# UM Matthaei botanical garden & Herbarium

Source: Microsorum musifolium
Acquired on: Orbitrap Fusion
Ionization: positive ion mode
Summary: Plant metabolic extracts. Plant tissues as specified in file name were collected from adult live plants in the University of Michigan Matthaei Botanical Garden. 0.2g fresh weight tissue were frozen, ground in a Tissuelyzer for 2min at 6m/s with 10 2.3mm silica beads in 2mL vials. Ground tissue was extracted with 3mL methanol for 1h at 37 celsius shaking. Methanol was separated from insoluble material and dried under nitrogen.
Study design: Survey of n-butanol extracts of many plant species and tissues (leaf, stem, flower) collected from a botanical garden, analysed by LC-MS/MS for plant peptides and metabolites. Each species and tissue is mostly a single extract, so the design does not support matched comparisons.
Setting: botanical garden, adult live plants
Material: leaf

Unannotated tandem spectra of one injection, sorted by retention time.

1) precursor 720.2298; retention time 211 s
strong (>30%): 139.0390 426.2480 301.0708 408.2394 588.3007
medium (5-30%): 283.0601 291.0856 242.1020 421.0897 439.1034 179.0343 591.1454 128.8705 287.0538 713.6979 186.9894 648.6478 137.8463

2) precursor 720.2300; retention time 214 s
strong (>30%): 426.2482 139.0389 588.3011 408.2374 301.0700 439.1014
medium (5-30%): 591.1497 421.0927 287.0540 242.1016 283.0601 702.3321 259.0602 390.2286
weak (<5%): 299.0563 570.2883

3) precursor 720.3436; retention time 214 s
strong (>30%): 720.3428 426.2482
medium (5-30%): 588.3014 408.2376 139.0389 439.1013 242.1021 301.0713 591.1527 421.0925
weak (<5%): 283.0594 287.0550 702.3365

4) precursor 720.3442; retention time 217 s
strong (>30%): 426.2482 720.3416 408.2375 588.3016
medium (5-30%): 242.1013 426.3021 337.6511
weak (<5%): 272.9636 581.2168 705.3137

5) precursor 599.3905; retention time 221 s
strong (>30%): 599.3907 184.1699 298.2007 216.1226
medium (5-30%): 84.0815 385.2716 499.3023 123.1172 493.9322 409.9566 477.2184 188.0480 318.0508 285.1834 403.2397 191.0375 166.1606

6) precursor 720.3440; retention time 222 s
strong (>30%): 426.2486 720.3425 408.2375
medium (5-30%): 588.2999 242.1021 133.0495 380.2433
weak (<5%): 97.0289

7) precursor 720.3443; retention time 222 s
strong (>30%): 426.2483 720.3430 408.2372
medium (5-30%): 588.3007 242.1023
weak (<5%): 380.2420

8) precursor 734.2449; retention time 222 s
strong (>30%): 139.0390 301.0702 421.0924 287.0547 283.0600
medium (5-30%): 439.1002 259.0604 591.1495 299.0568 426.2484 179.0339 163.0391 271.0607
weak (<5%): 451.1065 408.1226 214.1844 674.7831

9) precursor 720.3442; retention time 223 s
strong (>30%): 426.2484 720.3438
medium (5-30%): 408.2372 588.3015 242.1021 398.2556
weak (<5%): 115.0394

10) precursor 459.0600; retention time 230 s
strong (>30%): 241.0382 223.0278
medium (5-30%): 107.0495 371.0803 259.0487
weak (<5%): 427.0386

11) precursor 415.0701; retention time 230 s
strong (>30%): 241.0382 223.0277
medium (5-30%): 371.0803 259.0489
weak (<5%): 205.0156

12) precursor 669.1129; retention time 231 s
strong (>30%): 241.0382 371.0798 223.0276
medium (5-30%): 259.0497 389.0898 205.0183

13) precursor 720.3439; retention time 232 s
strong (>30%): 426.2486 720.3430 408.2370 588.3013 242.1017
medium (5-30%): 408.1834
weak (<5%): 570.2961

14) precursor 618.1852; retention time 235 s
strong (>30%): 376.1749 538.2286
medium (5-30%): 520.2181 256.1176 618.1860
weak (<5%): 206.2381

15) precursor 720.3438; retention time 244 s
strong (>30%): 242.1021 720.3431 426.2481 408.2392
medium (5-30%): 588.3069 82.8761 168.0659 358.0588 610.9481 219.7598 667.3196 661.8213
weak (<5%): 80.0864

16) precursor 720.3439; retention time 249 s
strong (>30%): 720.3430 242.1021
medium (5-30%): 426.2485 408.2374 588.3005 168.0651
weak (<5%): 115.0393 224.0919

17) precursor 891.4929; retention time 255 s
strong (>30%): 457.2407
medium (5-30%): 277.1774 203.0526

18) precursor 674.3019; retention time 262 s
strong (>30%): 242.1021 674.3015
medium (5-30%): 408.2380 426.2487 630.3102 168.0657 224.0916 380.2406 494.1916

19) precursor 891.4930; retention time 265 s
strong (>30%): 457.2404
medium (5-30%): 277.1771 203.0529

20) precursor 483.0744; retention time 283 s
strong (>30%): 316.9850 298.9745 279.0543 219.0172
medium (5-30%): 237.0248 273.0627 261.0427 272.0592 201.0072 339.0747 419.0314 280.9636 334.9958 437.0419 340.0001 226.0524 357.0871 161.0119

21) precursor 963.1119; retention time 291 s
strong (>30%): 629.0603 611.0491 361.0229
medium (5-30%): 379.0331 459.0219 501.0981 403.0328 325.0041 309.0368 343.0126 287.0549 652.0720 485.0673 439.0324
weak (<5%): 385.0236 421.0234 431.0293

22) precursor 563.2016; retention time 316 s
strong (>30%): 517.1960 403.1637 385.1534
medium (5-30%): 265.1110 237.0273 283.1219 219.0180 241.1111
weak (<5%): 481.1732

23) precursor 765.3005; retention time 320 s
strong (>30%): 457.2108 295.1577
medium (5-30%): 313.1685 621.2579 601.2547 337.1688
weak (<5%): 267.1265

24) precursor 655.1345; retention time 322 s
strong (>30%): 319.0487 365.0543 347.0437
medium (5-30%): 367.0490 191.0225 239.0224 147.0441 385.0586 173.0121 257.0327 337.0584

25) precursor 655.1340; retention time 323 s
strong (>30%): 319.0486 365.0540
medium (5-30%): 347.0436 367.0483 385.0600 191.0226 173.0123 239.0229 257.0327
weak (<5%): 337.0598 147.0441

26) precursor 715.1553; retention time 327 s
strong (>30%): 349.0593 395.0648 377.0544
medium (5-30%): 269.0326 427.0718 191.0225 251.0219 367.0715 305.0686 177.0549 331.0497 445.0806 173.0124 413.0739 418.0806 323.0785
weak (<5%): 409.0611 359.0453

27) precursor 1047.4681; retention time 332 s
strong (>30%): 499.2214 457.2106
medium (5-30%): 337.1684 295.1584 439.1982 543.2104

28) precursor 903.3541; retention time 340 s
strong (>30%): 403.1638 385.1530 427.1638 445.1735 265.1111
medium (5-30%): 471.1538 283.1219 307.1218 173.0121 219.0174 191.0224 325.1326
weak (<5%): 201.0069

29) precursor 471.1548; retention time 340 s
strong (>30%): 403.1641 385.1534 265.1111 471.1612 283.1218
medium (5-30%): 445.1700 427.1620 406.1581 307.1216 219.0179 173.0124 191.0229 241.1106 177.0071 158.9971 237.0279 98.9763 325.1337

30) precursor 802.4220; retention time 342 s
strong (>30%): 684.3587 408.2377 426.2482 242.1021 802.4211
medium (5-30%): 380.2433 588.2988 168.0652
weak (<5%): 390.2265 73.0654 758.4282
